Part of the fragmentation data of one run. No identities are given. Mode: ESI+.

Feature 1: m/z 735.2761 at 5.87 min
# peak_mz	Relative intensity
490.147	999
592.179	991
574.166	722
460.134	545
615.228	505
593.183	470
616.235	391
491.153	386
717.266	370
180.099	352
575.175	344
556.154	288
718.270	277
585.227	269
699.251	225
514.146	189
717.156	183
520.147	182
572.273	161
295.054	160
701.267	153
574.242	149
239.139	143
263.140	143
681.250	143
733.322	139
295.146	137
594.191	137
657.201	134
532.145	133
181.052	130
155.068	128
181.104	128
610.198	128
700.269	128
454.131	126

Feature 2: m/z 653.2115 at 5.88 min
# peak_mz	Relative intensity
500.175	999
653.209	942
180.100	767
352.118	750
639.169	748
107.049	585
635.197	509
284.086	505
603.146	505
621.159	456
329.113	431
230.084	403
482.166	342
501.175	340
334.106	330
148.034	302
636.198	296
504.114	291
483.162	287
291.167	279
436.152	258
601.109	253
149.058	251
616.108	247
619.120	234
374.230	230
262.079	228
288.154	224
266.073	222
309.162	222
166.088	220
315.062	220
427.196	218
469.141	218
159.094	215
651.353	215

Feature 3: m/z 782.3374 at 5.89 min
# peak_mz	Relative intensity
301.118	999
750.314	679
460.150	579
751.315	326
302.122	259
339.131	255
283.109	228
461.153	199
492.174	174
204.065	169
782.339	162
369.143	149
625.227	134
752.320	124
180.102	123
462.201	103
337.114	100
493.177	91
371.165	82
155.070	76
474.160	72
732.303	62
494.224	57
753.315	57
327.132	56
111.044	55
462.159	55
340.138	53
370.148	52
284.115	51
303.125	49
279.173	49
748.294	48
489.224	48
289.118	46
418.213	46

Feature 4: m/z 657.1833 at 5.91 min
# peak_mz	Relative intensity
639.171	999
657.181	761
621.157	596
603.155	591
640.174	495
180.101	477
622.173	236
622.153	231
502.253	201
177.055	194
154.050	181
604.145	176
641.177	174
655.126	159
636.191	142
585.143	137
120.088	135
180.067	134
115.089	123
163.076	123
486.092	123
199.061	116
244.126	116
369.083	116
639.365	116
314.207	115
432.114	115
558.144	115
439.204	113
136.039	110
438.232	110
133.065	109
295.147	106
621.240	106
638.337	104
350.173	103

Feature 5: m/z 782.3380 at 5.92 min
# peak_mz	Relative intensity
301.118	999
750.311	915
460.150	495
751.317	404
339.131	327
492.175	304
283.107	262
369.142	248
462.203	218
180.102	195
204.065	178
752.317	176
782.335	160
461.146	158
463.204	146
337.115	143
474.161	130
493.179	123
732.301	121
302.120	115
475.162	110
627.244	100
494.223	99
625.234	98
371.159	94
312.101	83
327.137	83
378.123	82
155.071	81
289.115	80
176.066	75
434.172	73
587.268	72
706.317	71
340.138	70
584.206	70

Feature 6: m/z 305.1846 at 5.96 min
# peak_mz	Relative intensity
180.101	999
164.070	485
121.090	406
135.121	218
138.089	202
139.091	173
136.076	171
181.105	166
245.167	160
122.057	153
151.071	148
134.096	127
136.039	122
283.142	117
170.059	116
179.092	115
120.079	112
135.031	111
182.119	108
110.080	106
174.104	106
229.162	106
130.063	104
178.021	104
185.100	104
210.064	102
227.097	102
136.115	101
63.975	100
219.093	100
137.060	98
164.094	98
186.130	98
96.080	97
124.074	97
182.087	97

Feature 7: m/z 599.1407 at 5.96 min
# peak_mz	Relative intensity
581.129	999
599.138	661
563.121	624
582.128	436
545.109	326
564.120	319
180.103	210
565.122	135
181.108	134
452.153	121
546.114	121
596.348	121
597.314	116
583.139	114
138.056	108
293.186	102
335.084	102
155.068	100
584.135	100
137.060	98
159.094	97
297.120	95
472.336	88
146.032	87
295.141	87
496.249	87
110.072	83
166.128	83
168.102	83
316.139	81
522.157	80
565.172	79
160.077	78
390.161	76
444.222	76
116.073	74

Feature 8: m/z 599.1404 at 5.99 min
# peak_mz	Relative intensity
581.129	999
599.142	834
563.118	699
582.135	474
545.112	364
180.100	296
583.132	247
564.123	236
565.115	145
546.111	142
346.188	138
596.344	131
597.255	121
116.078	108
263.183	99
155.070	99
151.035	91
171.076	90
245.119	88
301.116	86
471.265	86
160.073	85
597.163	85
107.049	82
579.151	82
368.080	80
273.104	80
304.119	76
597.321	76
120.081	76
156.079	76
163.068	76
283.130	76
256.129	75
284.049	75
147.123	74

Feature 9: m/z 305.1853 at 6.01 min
# peak_mz	Relative intensity
180.100	999
177.053	383
153.019	374
164.070	348
126.093	270
138.090	231
135.041	216
120.081	188
182.079	185
155.086	172
136.076	169
216.103	169
179.093	164
188.109	157
287.131	153
124.078	148
93.036	134
162.088	134
303.088	132
166.084	130
177.097	127
162.098	126
182.113	126
211.149	126
252.125	124
149.060	122
54.074	121
181.110	121
129.069	119
121.090	116
153.149	116
195.117	116
214.093	116
255.066	116
136.021	115
157.096	115

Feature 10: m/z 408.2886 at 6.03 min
# peak_mz	Relative intensity
408.289	999
206.037	396
208.060	377
238.061	345
220.052	337
334.083	200
294.089	186
170.059	143
248.046	121
165.010	115
377.125	110
260.048	98
240.057	79
288.039	78
303.086	73
222.051	72
178.042	71
336.081	64
232.055	64
335.090	62
221.053	59
176.035	53
149.015	52
262.048	50
375.062	48
239.064	47
209.064	45
234.050	45
295.094	44
296.086	42
207.039	40
259.069	39
142.066	37
233.062	36
320.067	35
250.044	34

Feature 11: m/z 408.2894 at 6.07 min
# peak_mz	Relative intensity
408.290	999
208.060	421
206.036	333
238.062	235
220.052	202
170.058	186
294.089	174
334.085	167
248.045	122
377.126	119
260.049	107
165.009	101
240.060	98
296.086	87
222.047	86
375.060	83
232.054	79
306.052	78
288.039	74
360.099	72
213.076	71
176.035	71
321.053	70
295.090	69
378.131	65
239.063	61
167.076	61
393.071	54
121.101	54
336.086	52
207.040	51
379.129	51
178.041	49
319.188	49
210.086	47
233.059	47

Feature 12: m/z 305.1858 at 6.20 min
# peak_mz	Relative intensity
180.103	999
138.091	169
245.166	167
164.069	136
207.181	132
182.118	122
165.053	114
121.086	111
171.086	111
106.065	109
73.002	106
213.164	102
162.085	101
187.093	101
186.062	99
116.083	98
161.139	95
184.117	94
136.074	90
186.005	90
123.093	89
177.155	89
275.172	89
145.038	88
234.109	88
108.081	86
129.068	86
213.097	86
117.032	85
283.182	85
160.822	84
190.056	84
124.073	81
150.111	81
223.003	81
267.097	81

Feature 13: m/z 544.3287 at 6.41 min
# peak_mz	Relative intensity
490.294	999
236.091	685
478.293	656
337.253	575
136.038	446
491.298	395
325.253	392
213.162	364
319.241	345
326.250	325
154.049	321
218.080	299
199.148	290
338.255	280
121.100	255
145.101	250
509.310	250
185.132	249
227.143	242
479.300	238
133.100	236
201.163	230
157.100	220
147.119	206
180.100	206
159.117	187
173.127	182
162.138	175
304.149	170
320.245	168
177.126	165
250.107	164
229.155	164
135.113	162
189.128	158
508.311	157

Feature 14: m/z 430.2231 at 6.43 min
# peak_mz	Relative intensity
218.118	999
236.128	994
219.121	147
237.132	144
137.060	98
148.039	39
392.170	31
136.039	30

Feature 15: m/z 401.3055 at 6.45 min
# peak_mz	Relative intensity
218.117	999
121.099	609
399.344	533
236.129	526
145.102	503
159.115	477
295.235	473
197.123	462
246.077	436
272.137	432
120.081	413
180.103	402
185.079	391
237.136	387
168.105	379
219.119	376
381.147	364
289.112	360
382.067	360
199.145	346
225.166	346
244.139	346
299.116	327
147.115	319
385.210	319
201.014	304
181.105	300
233.161	289
241.198	289
153.051	285
298.171	285
340.397	285
189.045	278
173.063	274
293.109	270
134.062	267

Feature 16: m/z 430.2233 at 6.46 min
# peak_mz	Relative intensity
236.128	999
218.118	948
237.131	168
219.121	124
137.060	62
391.166	44
238.134	37
392.169	34
410.176	31

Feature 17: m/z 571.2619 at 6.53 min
# peak_mz	Relative intensity
180.103	999
154.051	374
155.069	361
222.087	287
338.112	287
166.087	277
273.227	277
191.094	261
551.321	261
260.129	250
270.143	250
430.673	250
552.143	248
283.060	243
168.104	240
185.127	237
383.305	237
293.109	229
307.158	227
418.218	227
136.040	219
529.202	219
538.144	219
520.068	216
354.217	214
491.081	214
157.105	211
192.069	211
431.159	211
554.160	211
99.046	208
170.128	208
207.127	208
187.118	206
479.675	206
142.130	203

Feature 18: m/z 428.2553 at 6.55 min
# peak_mz	Relative intensity
236.128	999
218.118	895
391.164	839
409.173	589
136.113	482
410.178	224
237.129	201
392.168	199
273.219	185
219.119	157
137.058	153
145.099	134
409.250	118
259.180	108
347.170	104
161.135	101
147.119	94
303.172	91
411.187	87
255.208	78
393.174	76
137.116	75
130.065	74
207.144	73
161.046	71
412.316	70
190.123	67
279.081	67
348.174	65
108.079	64
136.075	64
408.092	64
121.061	64
148.040	62
189.103	61
288.155	61

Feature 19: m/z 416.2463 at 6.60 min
# peak_mz	Relative intensity
242.121	999
288.127	773
224.110	615
230.120	429
243.126	233
270.115	210
184.116	148
289.130	133
256.130	109
290.118	106
158.098	105
294.132	104
193.050	103
225.112	101
244.097	101
170.097	100
131.085	94
217.088	90
244.119	90
196.115	82
157.098	82
211.144	78
171.120	76
107.083	75
132.010	75
232.123	75
299.146	75
217.156	74
178.125	73
192.102	72
239.124	72
252.104	70
216.105	67
326.226	66
188.075	65
223.134	65

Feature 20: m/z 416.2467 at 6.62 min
# peak_mz	Relative intensity
230.121	999
242.121	489
184.115	356
288.126	308
243.127	192
224.110	157
231.125	131
270.116	118
145.105	104
158.096	89
196.117	87
216.104	77
186.106	68
180.103	65
414.333	64
294.130	62
107.083	60
119.085	60
138.127	57
244.109	56
129.072	55
205.117	55
157.101	54
100.020	53
147.116	52
149.134	52
295.142	52
285.127	52
136.076	52
143.089	50
296.108	50
181.102	49
289.128	49
292.105	48
130.067	47
199.143	47

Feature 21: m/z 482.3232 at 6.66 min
# peak_mz	Relative intensity
184.073	999
185.079	252
137.094	212
104.108	209
270.139	183
258.139	170
464.166	155
175.111	148
131.085	142
300.153	141
297.146	140
180.102	133
422.160	133
479.298	133
272.161	123
229.130	122
271.177	121
225.159	120
199.112	117
241.162	114
293.191	114
105.069	113
203.143	111
311.164	111
246.145	109
207.142	108
289.146	108
426.235	108
217.100	107
463.309	105
464.253	104
151.068	103
299.167	103
121.105	102
189.129	102
267.110	97

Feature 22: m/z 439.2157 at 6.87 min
# peak_mz	Relative intensity
423.191	999
405.178	709
424.189	254
406.187	182
159.117	124
137.100	116
124.076	105
211.143	105
189.156	100
197.126	98
315.144	96
243.148	95
437.256	95
157.105	92
410.127	88
423.334	87
193.010	86
361.192	86
381.180	85
129.069	82
151.076	81
300.062	80
315.159	78
377.191	78
422.188	76
275.177	75
385.297	75
437.094	75
214.169	75
126.106	74
203.143	74
135.079	73
269.092	73
193.159	72
215.187	71
323.071	71

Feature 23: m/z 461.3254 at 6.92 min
# peak_mz	Relative intensity
461.326	999
252.107	205
168.101	191
175.112	171
149.095	161
211.146	161
261.151	147
359.192	145
159.120	140
187.145	131
149.054	127
111.040	126
321.152	126
136.043	123
135.116	121
161.137	114
217.165	114
109.100	112
297.221	111
404.318	111
367.116	108
285.114	107
372.176	107
424.217	107
395.145	106
330.240	103
241.203	102
384.206	102
296.129	101
152.078	99
331.153	99
137.099	98
262.099	98
263.163	98
137.134	94
189.054	94

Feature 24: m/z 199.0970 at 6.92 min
# peak_mz	Relative intensity
186.115	999
109.053	540
171.095	486
146.094	314
106.064	262
173.105	247
185.108	222
108.045	199
145.087	187
129.070	166
149.192	166
147.092	154
174.982	149
97.943	135
131.069	131
108.995	129
193.046	129
88.870	127
132.088	127
120.994	120
158.089	120
168.077	112
185.049	108
51.979	100
160.092	98
107.076	96
199.098	93
165.072	91
179.050	89
141.933	87
110.879	85
110.037	81
114.966	81
159.087	77
192.996	69
96.940	67

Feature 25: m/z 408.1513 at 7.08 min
# peak_mz	Relative intensity
263.081	999
256.125	564
281.092	467
264.084	309
355.260	200
149.099	193
257.223	167
309.091	144
330.162	128
255.214	123
291.077	123
161.097	119
107.046	112
270.142	112
105.071	109
285.255	109
374.077	108
171.118	103
206.082	103
179.105	102
244.120	102
190.132	100
243.117	100
296.122	98
375.059	96
331.269	94
362.145	92
108.043	89
123.044	87
119.085	86
187.107	86
311.085	86
207.092	85
328.148	85
290.087	84
212.182	83

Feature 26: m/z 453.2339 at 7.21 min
# peak_mz	Relative intensity
303.197	999
149.098	272
285.188	258
147.080	256
161.094	205
157.100	200
145.105	199
173.133	178
187.115	150
211.147	146
165.090	141
135.081	137
261.157	135
304.191	123
180.103	120
191.112	120
205.121	119
419.194	118
267.171	117
227.180	116
133.101	113
159.082	112
210.134	109
147.118	108
159.115	100
187.148	100
271.166	97
416.253	97
257.191	94
173.100	93
183.116	93
213.163	93
417.087	93
317.214	92
199.105	91
245.180	91

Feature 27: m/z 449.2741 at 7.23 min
# peak_mz	Relative intensity
282.112	999
154.050	538
121.065	515
266.081	374
175.062	328
107.048	319
149.060	319
394.238	303
206.084	299
283.113	282
176.070	239
189.075	238
412.246	238
207.090	232
300.121	220
194.079	218
284.088	195
122.066	192
164.035	185
166.048	178
135.114	177
165.090	177
430.251	176
136.039	172
224.091	167
159.116	163
284.126	161
430.164	160
233.192	159
289.214	158
283.172	157
352.192	155
161.097	148
216.103	131
241.101	127
260.125	122

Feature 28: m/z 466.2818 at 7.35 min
# peak_mz	Relative intensity
302.140	999
320.146	933
284.128	604
187.114	356
175.114	347
303.147	327
321.147	325
215.142	294
180.065	257
119.084	250
451.234	246
277.157	241
161.130	235
192.064	228
266.129	226
117.068	224
154.044	224
450.229	220
256.133	211
191.058	209
177.164	198
190.048	198
320.216	198
177.093	195
289.211	189
123.069	184
124.134	184
180.105	184
277.189	184
297.163	182
179.074	180
400.088	180
299.257	178
193.089	173
165.092	171
256.227	171

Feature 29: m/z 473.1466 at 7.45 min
# peak_mz	Relative intensity
473.147	999
471.268	359
137.096	315
187.152	283
205.136	271
93.071	257
454.264	243
180.104	229
166.049	227
133.100	225
224.154	221
135.120	219
164.113	219
95.088	217
137.060	217
187.110	217
247.114	209
226.083	207
161.129	203
145.105	193
161.096	187
346.246	179
159.115	177
165.093	166
277.075	166
453.296	166
149.134	165
255.218	165
407.337	165
269.178	162
128.053	156
182.074	156
230.174	156
427.321	155
257.155	152
301.182	152

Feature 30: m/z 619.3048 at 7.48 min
# peak_mz	Relative intensity
315.168	999
619.305	924
540.010	717
180.102	714
601.296	496
583.287	480
202.084	460
475.993	366
565.270	364
602.298	314
477.987	277
327.166	225
148.075	195
393.975	191
316.172	190
331.959	190
313.152	187
413.976	175
558.017	173
165.092	167
351.961	167
603.310	167
203.086	153
581.173	142
617.427	138
168.100	136
584.282	133
342.094	129
133.103	127
151.105	127
267.093	127
292.123	127
314.152	121
475.212	121
149.089	120
286.101	120

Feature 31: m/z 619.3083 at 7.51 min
# peak_mz	Relative intensity
540.012	999
619.301	718
315.167	604
601.289	502
202.083	461
477.994	440
558.015	350
602.298	306
455.989	302
180.101	278
565.266	278
148.078	274
475.999	251
393.967	240
327.172	238
316.172	227
287.183	222
270.163	179
566.260	176
583.285	165
289.945	161
601.388	147
135.077	146
211.155	146
333.949	140
257.163	130
194.075	129
415.972	128
603.277	127
580.336	124
167.942	123
349.969	122
331.955	121
457.980	120
191.104	118
476.993	118

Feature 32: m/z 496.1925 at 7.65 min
# peak_mz	Relative intensity
496.188	999
258.137	645
165.089	607
272.153	430
175.115	399
301.159	388
460.165	380
418.210	365
259.140	325
243.116	271
151.076	267
205.128	255
217.097	255
157.061	244
166.093	240
135.119	233
308.150	233
150.098	231
235.150	231
119.089	229
493.277	229
159.117	227
175.152	225
271.142	214
215.179	212
149.129	208
270.141	206
161.135	201
166.052	199
358.127	199
412.271	199
171.116	197
494.326	197
229.159	195
493.326	191
179.067	189

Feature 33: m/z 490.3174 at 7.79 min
# peak_mz	Relative intensity
196.061	999
472.308	828
178.051	512
160.040	473
473.310	186
372.256	174
203.181	157
147.120	143
133.102	133
197.062	125
412.287	106
136.036	105
135.118	94
125.095	91
149.132	90
217.191	87
132.045	82
137.095	82
205.151	82
435.280	81
179.066	78
235.139	78
351.200	78
487.314	77
373.252	76
396.261	76
177.165	75
475.300	75
475.367	75
471.316	72
220.056	71
153.043	70
201.162	70
219.167	70
236.093	70
395.276	69

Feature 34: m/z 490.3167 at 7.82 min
# peak_mz	Relative intensity
196.061	999
472.310	743
178.048	441
160.040	311
473.309	197
455.308	190
372.251	186
165.090	184
161.130	163
150.056	152
454.295	141
247.168	138
488.298	118
193.087	116
177.128	112
179.062	110
135.115	106
105.072	103
153.041	100
475.245	99
155.989	93
189.130	93
132.044	90
129.069	88
487.331	88
109.098	87
119.086	87
359.123	86
343.234	85
416.195	84
311.210	83
475.377	83
211.136	82
145.103	81
147.119	79
439.331	79

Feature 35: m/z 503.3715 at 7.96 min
# peak_mz	Relative intensity
503.372	999
196.059	353
235.145	227
180.107	193
295.241	190
249.125	185
178.052	170
213.163	160
383.163	157
165.095	155
501.337	147
166.047	144
137.063	131
167.068	128
241.201	128
84.945	126
232.077	126
485.108	126
149.096	123
189.161	123
289.220	123
423.171	123
107.061	121
259.221	121
273.211	119
331.219	119
485.341	119
374.139	118
456.231	118
303.192	116
399.060	116
227.104	114
457.327	114
135.043	113
234.076	113
312.172	113

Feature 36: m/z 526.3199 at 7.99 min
# peak_mz	Relative intensity
161.133	999
327.270	905
309.260	806
492.317	755
147.116	698
215.178	677
201.165	673
218.084	659
154.050	611
356.262	603
339.270	589
373.276	566
133.100	548
175.150	541
337.251	541
149.132	533
135.118	517
199.149	488
227.177	466
355.266	402
121.103	390
493.302	369
241.192	361
159.116	347
145.099	345
185.137	334
191.141	332
328.275	332
510.316	328
225.161	322
330.163	318
213.166	306
295.244	304
231.175	300
319.242	298
187.150	287

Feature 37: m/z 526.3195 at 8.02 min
# peak_mz	Relative intensity
355.266	999
327.271	725
161.132	625
492.311	567
215.180	558
337.253	479
309.260	454
175.150	454
236.093	433
201.166	409
339.270	393
199.150	380
154.050	307
147.117	305
163.150	293
218.082	282
133.101	263
159.117	255
328.269	234
493.312	228
136.038	220
490.308	209
213.165	208
95.086	206
356.270	205
259.172	200
165.093	200
187.149	199
211.149	199
310.264	195
145.102	192
319.243	192
171.116	188
227.180	187
321.259	187
510.321	182

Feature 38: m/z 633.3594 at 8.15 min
# peak_mz	Relative intensity
633.358	999
434.199	354
130.086	308
577.374	198
165.093	172
453.207	172
462.192	158
145.103	144
411.253	139
131.085	130
452.212	128
199.111	127
274.112	122
133.067	118
576.371	118
144.103	115
148.042	113
595.381	112
480.207	107
109.064	106
438.150	99
145.061	97
154.051	97
155.068	93
169.105	92
130.047	91
159.123	91
417.174	91
423.326	91
183.063	90
314.177	90
343.233	90
201.169	88
137.063	87
69.955	86
359.257	86

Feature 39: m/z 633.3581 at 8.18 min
# peak_mz	Relative intensity
434.195	999
633.359	699
452.210	353
144.100	325
576.364	225
480.205	208
274.111	194
153.042	189
463.196	175
462.192	169
145.101	156
157.050	151
130.087	149
201.161	139
578.372	132
165.093	129
435.206	125
119.085	123
95.087	120
594.382	119
177.095	114
423.317	114
117.067	110
296.096	110
143.083	109
527.313	106
131.087	105
107.086	103
112.073	101
314.107	101
464.193	101
135.032	100
614.310	100
166.087	99
147.113	94
504.315	94

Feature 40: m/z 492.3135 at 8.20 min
# peak_mz	Relative intensity
165.093	999
196.063	472
149.099	411
472.302	380
201.161	330
205.121	306
178.052	289
492.308	235
205.158	217
191.108	207
272.139	200
185.132	197
135.117	194
189.131	190
203.100	190
121.100	189
297.170	184
191.170	180
123.119	178
311.273	172
166.095	163
197.069	161
236.085	158
179.053	156
339.152	156
183.107	155
457.255	155
387.745	146
232.101	144
358.135	144
223.169	143
166.057	133
339.263	133
373.332	131
201.129	129
440.315	129

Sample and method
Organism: Homo sapiens
MS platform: maXis
Study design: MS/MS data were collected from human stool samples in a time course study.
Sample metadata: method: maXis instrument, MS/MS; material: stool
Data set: Human Stool Study from Human Stool
Accession: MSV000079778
